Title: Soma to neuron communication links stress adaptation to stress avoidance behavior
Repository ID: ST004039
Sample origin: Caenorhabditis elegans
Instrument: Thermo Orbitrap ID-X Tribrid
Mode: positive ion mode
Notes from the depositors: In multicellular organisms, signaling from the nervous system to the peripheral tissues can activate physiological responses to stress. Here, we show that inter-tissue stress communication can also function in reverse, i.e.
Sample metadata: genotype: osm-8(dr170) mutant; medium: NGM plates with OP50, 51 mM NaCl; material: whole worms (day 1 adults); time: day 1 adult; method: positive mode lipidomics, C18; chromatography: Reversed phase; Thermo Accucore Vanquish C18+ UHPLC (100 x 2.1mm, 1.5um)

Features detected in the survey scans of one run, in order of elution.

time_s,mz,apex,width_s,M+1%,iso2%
43,356.270,4.3e5,8,-,-
43,262.238,3.7e5,8,-,-
43,518.330,3.2e5,6,-,-
43,353.145,3.0e5,8,-,-
43,258.170,2.6e5,17,-,-
43,251.126,2.4e5,12,-,-
43,585.353,2.3e5,6,-,-
43,265.142,1.7e5,14,-,-
43,337.200,1.6e5,23,-,-
43,263.163,1.3e5,29,-,-
43,475.299,1.1e5,8,-,-
45,519.196,6.3e5,6,-,-
45,258.243,5.3e5,9,-,-
45,252.132,5.3e5,6,-,-
45,321.131,3.1e5,5,-,-
45,293.172,2.4e5,14,-,-
45,281.258,2.3e5,6,-,-
45,261.110,1.8e5,15,-,-
45,309.168,1.7e5,20,-,-
45,315.264,1.7e5,15,-,-
45,399.199,1.6e5,17,-,-
45,285.217,1.5e5,14,-,-
46,272.258,9.2e5,6,-,-
46,265.196,6.3e5,6,-,-
46,285.253,6.0e5,6,-,-
46,482.236,5.7e5,6,-,-
46,382.220,4.7e5,8,-,-
46,267.120,4.6e5,6,-,-
46,257.222,4.4e5,11,-,-
46,272.197,3.5e5,9,-,-
46,329.063,3.5e5,6,-,-
46,311.146,3.4e5,9,-,-
46,496.349,3.3e5,8,-,-
46,269.137,3.0e5,15,-,-
46,295.152,2.8e5,12,-,-
46,299.233,1.8e5,17,-,-
46,383.204,1.4e5,9,-,-
46,986.486,1.2e5,14,-,-
48,300.217,9.8e5,6,-,-
48,317.210,8.9e5,6,-,-
